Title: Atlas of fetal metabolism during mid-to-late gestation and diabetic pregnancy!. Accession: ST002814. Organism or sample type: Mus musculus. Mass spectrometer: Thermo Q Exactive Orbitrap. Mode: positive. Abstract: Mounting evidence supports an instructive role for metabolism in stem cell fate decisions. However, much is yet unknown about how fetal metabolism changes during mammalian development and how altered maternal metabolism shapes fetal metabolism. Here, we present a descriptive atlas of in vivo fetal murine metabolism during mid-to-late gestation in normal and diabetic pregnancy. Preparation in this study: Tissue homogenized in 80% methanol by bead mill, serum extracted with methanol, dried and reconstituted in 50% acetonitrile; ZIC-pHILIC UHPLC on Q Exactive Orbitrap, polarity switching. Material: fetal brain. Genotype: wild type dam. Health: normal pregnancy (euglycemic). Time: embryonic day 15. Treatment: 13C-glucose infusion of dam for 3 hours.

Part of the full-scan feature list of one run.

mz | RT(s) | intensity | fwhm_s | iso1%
190.1311 | 814 | 7.0e4 | 27 | -
212.0580 | 814 | 6.6e4 | 67 | -
211.1160 | 814 | 4.1e4 | 27 | -
233.0977 | 814 | 1.5e4 | 20 | -
172.1073 | 814 | 1.2e4 | 21 | -
242.9984 | 814 | 1.1e4 | 202 | -
222.9201 | 814 | 9.8e3 | 170 | -
173.1163 | 814 | 8.3e3 | 343 | -
332.0522 | 814 | 8.2e3 | 69 | -
252.1291 | 814 | 8.1e3 | 21 | -
118.0724 | 814 | 8.1e3 | 298 | -
104.0591 | 814 | 7.1e3 | 208 | -
140.9586 | 814 | 6.4e3 | 83 | -
112.0756 | 814 | 5.3e3 | 44 | -
213.1225 | 814 | 5.1e3 | 77 | -
189.1633 | 817 | 4.0e4 | 17 | -
144.1126 | 817 | 3.9e4 | 24 | -
189.2022 | 817 | 3.7e4 | 31 | -
189.1217 | 817 | 1.7e4 | 27 | -
223.9535 | 817 | 1.5e4 | 253 | -
189.0981 | 817 | 1.2e4 | 24 | -
354.0342 | 817 | 1.1e4 | 82 | -
153.1268 | 817 | 8.0e3 | 340 | -
177.0541 | 817 | 7.2e3 | 309 | -
161.1279 | 817 | 5.9e3 | 28 | -
249.1952 | 817 | 5.4e3 | 171 | -
447.3446 | 817 | 5.2e3 | 188 | -
162.1119 | 820 | 1.2e4 | 256 | -
290.0333 | 820 | 1.1e4 | 298 | -
189.1675 | 820 | 9.9e3 | 21 | -
322.9089 | 820 | 8.8e3 | 153 | -
193.0010 | 820 | 8.2e3 | 135 | -
198.9425 | 820 | 7.6e3 | 192 | -
202.9171 | 820 | 5.8e3 | 216 | -
312.9988 | 820 | 5.6e3 | 28 | -
215.1567 | 820 | 4.8e3 | 45 | -
321.9120 | 828 | 4.5e3 | 49 | -
195.9737 | 828 | 4.5e3 | 46 | -
274.9581 | 831 | 8.8e4 | 28 | -
262.8871 | 831 | 8.2e4 | 28 | -
284.8689 | 831 | 4.5e4 | 28 | -
306.8507 | 831 | 1.4e4 | 25 | -
325.8950 | 831 | 1.2e4 | 21 | -
360.9046 | 831 | 8.7e3 | 21 | -
366.9091 | 831 | 8.5e3 | 21 | -
469.0188 | 831 | 8.4e3 | 25 | -
320.9267 | 831 | 7.2e3 | 18 | -
124.0036 | 831 | 6.4e3 | 258 | -
490.8907 | 831 | 5.5e3 | 18 | -
136.9458 | 831 | 5.0e3 | 251 | -
141.1018 | 831 | 4.2e3 | 25 | -
279.9136 | 835 | 4.8e4 | 28 | -
300.8425 | 835 | 7.7e3 | 25 | -
473.9739 | 835 | 7.2e3 | 18 | -
495.8467 | 835 | 6.0e3 | 18 | -
353.2054 | 835 | 4.7e3 | 42 | -
274.2726 | 835 | 4.2e3 | 60 | -
212.0144 | 838 | 4.3e4 | 42 | -
212.0676 | 838 | 1.1e4 | 39 | -
156.9901 | 845 | 4.6e3 | 25 | -
122.9696 | 845 | 4.4e3 | 21 | -
421.3199 | 848 | 4.4e3 | 67 | -
386.8164 | 852 | 1.0e4 | 28 | -
270.1799 | 852 | 6.9e3 | 257 | -
337.8975 | 856 | 1.4e5 | 25 | -
354.9239 | 856 | 1.0e5 | 25 | -
359.8793 | 856 | 3.6e4 | 25 | -
342.8529 | 856 | 3.4e4 | 25 | -
364.8347 | 856 | 3.3e4 | 25 | -
400.8943 | 856 | 1.3e4 | 18 | -
405.8484 | 856 | 9.7e3 | 28 | -
468.8565 | 856 | 5.4e3 | 14 | -
214.1794 | 856 | 4.8e3 | 112 | -
356.0043 | 856 | 4.8e3 | 39 | -
342.2006 | 859 | 7.1e3 | 147 | -
161.0916 | 859 | 5.1e3 | 43 | -
474.8693 | 859 | 4.4e3 | 18 | -
182.1170 | 859 | 3.6e3 | 32 | -
212.0589 | 863 | 5.9e4 | 43 | -
277.0937 | 863 | 8.8e3 | 237 | -
118.0818 | 863 | 5.0e3 | 49 | -
104.0671 | 863 | 4.8e3 | 74 | -
384.2191 | 863 | 3.8e3 | 32 | -
204.1589 | 863 | 3.6e3 | 35 | -
143.0480 | 866 | 7.0e3 | 272 | -
142.1222 | 866 | 5.2e3 | 272 | -
153.0502 | 866 | 5.2e3 | 71 | -
128.0816 | 866 | 4.2e3 | 39 | -
246.2419 | 866 | 4.1e3 | 39 | -
262.1233 | 866 | 4.0e3 | 18 | -
227.1379 | 870 | 5.4e3 | 35 | -
377.9242 | 870 | 4.4e3 | 25 | -
138.0545 | 873 | 3.5e3 | 21 | -
212.1748 | 877 | 5.5e4 | 49 | -
104.0987 | 877 | 7.4e3 | 185 | -
122.9696 | 877 | 5.1e3 | 84 | -
216.1588 | 877 | 4.8e3 | 49 | -
76.0397 | 877 | 4.7e3 | 21 | -
118.0903 | 881 | 5.1e3 | 56 | -
215.9726 | 881 | 4.3e3 | 35 | -
212.1176 | 884 | 1.2e4 | 49 | -
100.0394 | 884 | 5.2e3 | 77 | -
169.0465 | 884 | 5.0e3 | 196 | -
171.1199 | 884 | 4.9e3 | 67 | -
286.2000 | 884 | 4.4e3 | 56 | -
190.1433 | 884 | 4.1e3 | 49 | -
497.8855 | 887 | 8.0e3 | 24 | -
299.2567 | 887 | 3.8e3 | 46 | -
434.8903 | 891 | 2.3e4 | 28 | -
417.8637 | 891 | 9.4e3 | 24 | -
439.8455 | 891 | 7.7e3 | 17 | -
103.1231 | 891 | 5.9e3 | 168 | -
193.0942 | 894 | 6.3e4 | 269 | -
212.0117 | 894 | 5.4e4 | 101 | -
261.1198 | 894 | 3.9e4 | 306 | -
122.0061 | 894 | 3.8e4 | 309 | -
212.0715 | 894 | 2.3e4 | 10 | -
212.0806 | 894 | 2.3e4 | 229 | -
212.1146 | 894 | 2.3e4 | 35 | -
221.0162 | 894 | 1.6e4 | 294 | -
280.9826 | 894 | 9.0e3 | 274 | -
212.1202 | 894 | 8.9e3 | 46 | -
274.1749 | 894 | 7.0e3 | 161 | -
179.0099 | 894 | 5.6e3 | 258 | -
205.1177 | 894 | 5.5e3 | 53 | -
174.1483 | 894 | 5.2e3 | 63 | -
185.1532 | 894 | 5.0e3 | 46 | -
169.0853 | 894 | 4.9e3 | 248 | -
113.0597 | 894 | 4.9e3 | 220 | -
172.1690 | 894 | 4.6e3 | 63 | -
316.9896 | 894 | 4.5e3 | 59 | -
236.1117 | 894 | 4.4e3 | 42 | -
314.1777 | 894 | 4.0e3 | 67 | -
209.0682 | 898 | 4.1e4 | 241 | -
454.8673 | 898 | 7.6e3 | 257 | -
400.8831 | 898 | 6.7e3 | 195 | -
150.0756 | 898 | 6.6e3 | 313 | -
203.0520 | 898 | 5.7e3 | 241 | -
104.0743 | 898 | 4.4e3 | 182 | -
258.2052 | 898 | 4.0e3 | 60 | -
340.0398 | 898 | 3.8e3 | 60 | -
212.0152 | 901 | 3.5e4 | 35 | -
288.2519 | 901 | 4.8e3 | 74 | -
121.9729 | 901 | 4.2e3 | 28 | -
206.1384 | 905 | 4.2e3 | 35 | -
197.0082 | 909 | 1.0e4 | 270 | -
353.2054 | 909 | 4.0e3 | 46 | -
141.1018 | 909 | 3.9e3 | 42 | -
230.1739 | 912 | 4.5e3 | 38 | -
213.1226 | 912 | 4.1e3 | 46 | -
261.9449 | 915 | 5.1e3 | 88 | -
194.0976 | 919 | 5.5e3 | 202 | -
312.9988 | 919 | 4.3e3 | 63 | -
212.1255 | 922 | 4.4e4 | 25 | -
239.9631 | 922 | 8.7e3 | 272 | -
156.9900 | 922 | 4.8e3 | 42 | -
304.9355 | 922 | 4.7e3 | 161 | -
135.0800 | 922 | 4.3e3 | 63 | -
218.9353 | 922 | 3.9e3 | 25 | -
274.0558 | 926 | 1.7e4 | 291 | -
212.0718 | 926 | 1.1e4 | 35 | -
195.9735 | 926 | 5.2e3 | 59 | -
272.2572 | 926 | 4.6e3 | 74 | -
427.9304 | 926 | 4.2e3 | 32 | -
354.2833 | 926 | 3.7e3 | 25 | -
136.0753 | 930 | 5.3e3 | 198 | -
508.0007 | 930 | 5.0e3 | 28 | -
178.9023 | 930 | 4.1e3 | 125 | -
245.1485 | 930 | 3.8e3 | 42 | -
118.0520 | 933 | 6.8e3 | 275 | -
171.0527 | 933 | 4.6e3 | 21 | -
138.0658 | 933 | 3.9e3 | 31 | -
140.9586 | 937 | 4.9e3 | 53 | -
124.0434 | 937 | 4.0e3 | 28 | -
141.0504 | 940 | 4.2e4 | 341 | -
212.0571 | 940 | 2.9e4 | 14 | -
311.9434 | 940 | 8.1e3 | 199 | -
251.0535 | 940 | 6.2e3 | 216 | -
384.9038 | 940 | 4.7e3 | 42 | -
185.1532 | 944 | 4.8e3 | 21 | -
144.1379 | 944 | 4.3e3 | 120 | -
225.1950 | 944 | 4.0e3 | 38 | -
212.0495 | 947 | 1.0e4 | 35 | -
352.9698 | 947 | 7.2e3 | 185 | -
154.0857 | 947 | 6.0e3 | 94 | -
214.1794 | 947 | 5.3e3 | 55 | -
262.1230 | 947 | 4.8e3 | 49 | -
331.0008 | 947 | 4.7e3 | 74 | -
143.0698 | 947 | 4.3e3 | 150 | -
171.1718 | 947 | 4.0e3 | 24 | -
445.0531 | 947 | 3.7e3 | 28 | -
255.2309 | 947 | 3.7e3 | 35 | -
137.9834 | 951 | 3.7e4 | 312 | -
157.0280 | 951 | 1.1e4 | 438 | -
347.9798 | 951 | 5.8e3 | 115 | -
153.0501 | 951 | 4.8e3 | 66 | -
112.0756 | 951 | 4.7e3 | 189 | -
175.1072 | 951 | 4.4e3 | 150 | -
240.9971 | 951 | 4.3e3 | 77 | -
115.0946 | 951 | 4.1e3 | 31 | -
415.9141 | 951 | 4.0e3 | 28 | -
212.1371 | 954 | 1.8e4 | 94 | -
171.0878 | 954 | 6.7e3 | 175 | -
325.9591 | 954 | 6.2e3 | 160 | -
123.0069 | 954 | 5.3e3 | 175 | -
236.1118 | 954 | 4.1e3 | 21 | -
212.0614 | 958 | 5.8e4 | 109 | 7
291.0673 | 958 | 1.4e4 | 277 | -
437.9230 | 958 | 8.5e3 | 189 | -
403.9360 | 961 | 8.3e3 | 178 | -
156.1378 | 961 | 5.0e3 | 98 | -
230.1740 | 961 | 4.0e3 | 24 | -
286.2000 | 964 | 4.3e3 | 17 | -
274.9928 | 968 | 3.0e4 | 210 | -
373.9434 | 968 | 1.4e4 | 203 | -
216.0473 | 968 | 1.0e4 | 209 | -
144.0425 | 968 | 7.3e3 | 237 | -
157.0854 | 968 | 6.0e3 | 282 | -
355.9437 | 968 | 5.2e3 | 160 | -
110.0713 | 968 | 5.0e3 | 48 | -
244.9322 | 968 | 4.9e3 | 72 | -
206.1384 | 968 | 4.2e3 | 24 | -
352.9196 | 968 | 4.1e3 | 21 | -
268.1027 | 968 | 4.1e3 | 70 | -
253.9659 | 968 | 4.0e3 | 56 | -
150.0262 | 968 | 3.8e3 | 35 | -
450.0083 | 972 | 5.8e3 | 153 | -
337.9393 | 972 | 5.7e3 | 171 | -
375.9236 | 972 | 4.6e3 | 31 | -
195.9742 | 972 | 4.2e3 | 48 | -
347.9644 | 972 | 3.8e3 | 24 | -
240.0471 | 975 | 8.7e3 | 227 | -
275.9769 | 975 | 7.2e3 | 220 | -
118.0905 | 975 | 4.9e3 | 35 | -
183.0973 | 975 | 4.3e3 | 21 | -
91.0541 | 975 | 4.1e3 | 90 | -
170.1283 | 975 | 3.9e3 | 35 | -
166.0493 | 978 | 4.4e3 | 101 | -
332.0522 | 978 | 4.1e3 | 52 | -
89.1076 | 982 | 1.4e5 | 317 | -
250.9931 | 982 | 3.1e4 | 199 | -
294.0239 | 982 | 8.8e3 | 181 | -
128.0816 | 982 | 4.7e3 | 17 | -
212.0588 | 985 | 5.4e4 | 21 | -
212.0134 | 985 | 4.7e4 | 14 | -
277.9563 | 985 | 1.2e4 | 196 | -
212.1401 | 985 | 7.6e3 | 38 | -
257.9663 | 985 | 7.3e3 | 224 | -
508.0004 | 985 | 4.2e3 | 24 | -
346.9804 | 989 | 3.3e4 | 202 | -
212.0776 | 989 | 1.2e4 | 212 | -
256.9822 | 989 | 8.6e3 | 251 | -
545.9966 | 989 | 8.2e3 | 237 | -
331.9427 | 989 | 5.8e3 | 174 | -
260.9965 | 989 | 5.5e3 | 139 | -
204.1590 | 989 | 4.8e3 | 24 | -
289.9327 | 989 | 4.4e3 | 38 | -
251.9770 | 992 | 2.3e4 | 231 | -
212.0648 | 992 | 2.1e4 | 31 | -
173.0164 | 992 | 1.6e4 | 202 | -
370.9803 | 992 | 1.5e4 | 237 | -
269.0033 | 992 | 1.3e4 | 174 | -
453.9006 | 992 | 7.4e3 | 178 | -
419.9132 | 992 | 5.7e3 | 119 | -
232.1170 | 992 | 5.3e3 | 244 | -
197.0162 | 995 | 7.2e4 | 224 | -
198.0003 | 995 | 3.4e4 | 248 | -
174.0004 | 995 | 1.8e4 | 213 | -
452.8789 | 995 | 1.2e4 | 220 | -
252.0478 | 995 | 6.1e3 | 230 | -
284.2936 | 995 | 4.9e3 | 34 | -
299.9551 | 995 | 4.7e3 | 114 | -
171.1199 | 995 | 4.4e3 | 150 | -
322.9087 | 995 | 4.3e3 | 62 | -
96.9574 | 999 | 1.1e4 | 309 | -
247.9818 | 999 | 9.3e3 | 178 | -
437.8969 | 999 | 6.7e3 | 184 | -
203.9928 | 999 | 5.1e3 | 87 | -
286.1999 | 999 | 5.0e3 | 76 | -
212.1108 | 1003 | 1.4e4 | 252 | -
300.9216 | 1003 | 1.2e4 | 188 | -
318.9373 | 1003 | 6.0e3 | 83 | -
245.0190 | 1003 | 6.0e3 | 185 | -
541.0409 | 1003 | 5.0e3 | 31 | -
313.9324 | 1003 | 4.9e3 | 48 | -
316.9897 | 1003 | 4.9e3 | 108 | -
227.1380 | 1003 | 4.4e3 | 14 | -
297.9588 | 1006 | 3.3e4 | 245 | -
375.9355 | 1006 | 2.3e4 | 271 | -
199.9792 | 1006 | 6.9e3 | 199 | -
180.0022 | 1006 | 6.9e3 | 150 | -
226.1790 | 1006 | 4.9e3 | 167 | -
331.0007 | 1006 | 4.8e3 | 21 | -
160.1075 | 1006 | 4.7e3 | 118 | -
183.0973 | 1006 | 4.6e3 | 49 | -
117.0909 | 1006 | 4.4e3 | 35 | -
193.0012 | 1006 | 4.1e3 | 28 | -
375.9011 | 1006 | 4.1e3 | 35 | -
212.0733 | 1010 | 2.1e4 | 52 | -
212.1186 | 1010 | 1.7e4 | 28 | -
90.1109 | 1010 | 6.8e3 | 279 | -
351.9358 | 1013 | 3.6e4 | 213 | 17
378.8989 | 1013 | 2.0e4 | 196 | -
156.0021 | 1013 | 7.2e3 | 157 | -
172.1690 | 1013 | 4.6e3 | 48 | -
352.9195 | 1013 | 4.4e3 | 38 | -
143.0391 | 1016 | 1.5e5 | 272 | -
273.9588 | 1016 | 5.3e4 | 209 | -
212.1307 | 1016 | 4.4e4 | 35 | -
233.9668 | 1016 | 1.4e4 | 210 | -
538.8372 | 1016 | 6.4e3 | 125 | -
314.1777 | 1016 | 4.3e3 | 28 | -
445.0532 | 1016 | 4.1e3 | 38 | -
274.9427 | 1020 | 1.6e4 | 220 | -
190.9567 | 1020 | 4.8e3 | 59 | -
100.0244 | 1020 | 4.0e3 | 24 | -
212.0539 | 1023 | 9.5e3 | 41 | -
171.0882 | 1023 | 5.5e3 | 49 | -
104.0590 | 1023 | 5.3e3 | 31 | -
135.0800 | 1023 | 4.4e3 | 38 | -
83.0607 | 1023 | 4.4e3 | 49 | -
335.1561 | 1027 | 6.2e3 | 261 | -
261.9449 | 1027 | 5.7e3 | 142 | -
222.9646 | 1027 | 5.3e3 | 31 | -
226.1068 | 1027 | 5.0e3 | 107 | -
212.1364 | 1030 | 1.7e4 | 38 | -
162.0700 | 1030 | 1.5e4 | 272 | -
202.0679 | 1030 | 1.4e4 | 258 | -
199.9953 | 1030 | 1.3e4 | 184 | -
359.9206 | 1030 | 9.4e3 | 219 | -
155.9896 | 1030 | 5.6e3 | 90 | -
223.9791 | 1030 | 5.4e3 | 189 | -
100.0394 | 1030 | 5.1e3 | 111 | -
353.2055 | 1030 | 4.4e3 | 24 | -
110.0713 | 1030 | 4.4e3 | 45 | -
223.0495 | 1030 | 3.5e3 | 45 | -
212.0595 | 1034 | 5.8e4 | 31 | -
141.1017 | 1034 | 4.3e3 | 69 | -
104.0821 | 1037 | 5.4e3 | 114 | -
259.9618 | 1037 | 4.3e3 | 107 | -
360.9007 | 1037 | 4.2e3 | 28 | -
374.9017 | 1041 | 2.7e4 | 216 | 16
418.8913 | 1041 | 2.5e4 | 206 | 22
102.0130 | 1041 | 7.8e3 | 227 | -
536.8606 | 1041 | 6.1e3 | 188 | -
321.9115 | 1041 | 5.5e3 | 90 | -
134.0444 | 1041 | 4.9e3 | 146 | -
279.0922 | 1041 | 4.2e3 | 28 | -
174.1483 | 1041 | 4.2e3 | 66 | -
104.0986 | 1041 | 4.2e3 | 49 | -
126.0523 | 1044 | 1.7e4 | 139 | -
384.9036 | 1044 | 8.1e3 | 118 | -
171.1721 | 1044 | 5.0e3 | 38 | -
118.0818 | 1044 | 4.4e3 | 153 | -
178.9680 | 1047 | 9.9e3 | 132 | -
356.0043 | 1047 | 6.3e3 | 174 | -
244.9325 | 1047 | 4.7e3 | 32 | -
180.9034 | 1047 | 4.7e3 | 45 | -
123.0069 | 1047 | 4.6e3 | 45 | -
212.1276 | 1051 | 5.7e4 | 142 | 8
438.8383 | 1051 | 8.9e3 | 121 | -
161.9982 | 1051 | 6.3e3 | 262 | -
120.9721 | 1055 | 4.7e4 | 299 | -
219.9821 | 1055 | 3.4e4 | 220 | -
118.1002 | 1055 | 7.2e3 | 250 | -
95.0397 | 1055 | 5.6e3 | 138 | -
140.9586 | 1055 | 5.3e3 | 56 | -
216.1588 | 1055 | 4.7e3 | 177 | -
150.0262 | 1055 | 4.6e3 | 45 | -
206.1383 | 1055 | 3.6e3 | 28 | -
120.0234 | 1058 | 1.6e4 | 205 | -
196.9662 | 1058 | 1.0e4 | 181 | -
215.9727 | 1058 | 9.2e3 | 149 | -
198.0963 | 1058 | 5.4e3 | 202 | -
118.0905 | 1058 | 4.1e3 | 21 | -
153.0501 | 1058 | 4.1e3 | 63 | -
212.0626 | 1062 | 4.7e4 | 56 | -
203.9551 | 1062 | 3.3e4 | 286 | -
296.9248 | 1062 | 2.9e4 | 146 | -
195.9821 | 1062 | 2.6e4 | 177 | -
218.8946 | 1062 | 8.5e3 | 213 | -
528.8273 | 1062 | 6.8e3 | 48 | -
278.9268 | 1062 | 6.7e3 | 31 | -
167.0463 | 1062 | 5.8e3 | 184 | -
458.8454 | 1062 | 4.6e3 | 24 | -
544.8021 | 1062 | 3.7e3 | 17 | -
340.9142 | 1065 | 2.2e4 | 125 | -
136.9494 | 1065 | 1.9e4 | 108 | -
422.8625 | 1065 | 1.5e4 | 63 | -
260.9110 | 1065 | 7.7e3 | 49 | -
264.9325 | 1065 | 6.9e3 | 35 | -
121.9728 | 1065 | 6.3e3 | 56 | -
244.9016 | 1065 | 5.0e3 | 35 | -
240.9177 | 1065 | 4.9e3 | 45 | -
252.0242 | 1065 | 4.4e3 | 35 | -
117.0909 | 1065 | 4.1e3 | 28 | -
164.9295 | 1069 | 4.0e4 | 59 | -
256.0578 | 1069 | 3.9e4 | 233 | -
162.9285 | 1069 | 3.5e4 | 299 | -
362.8961 | 1069 | 2.1e4 | 46 | -
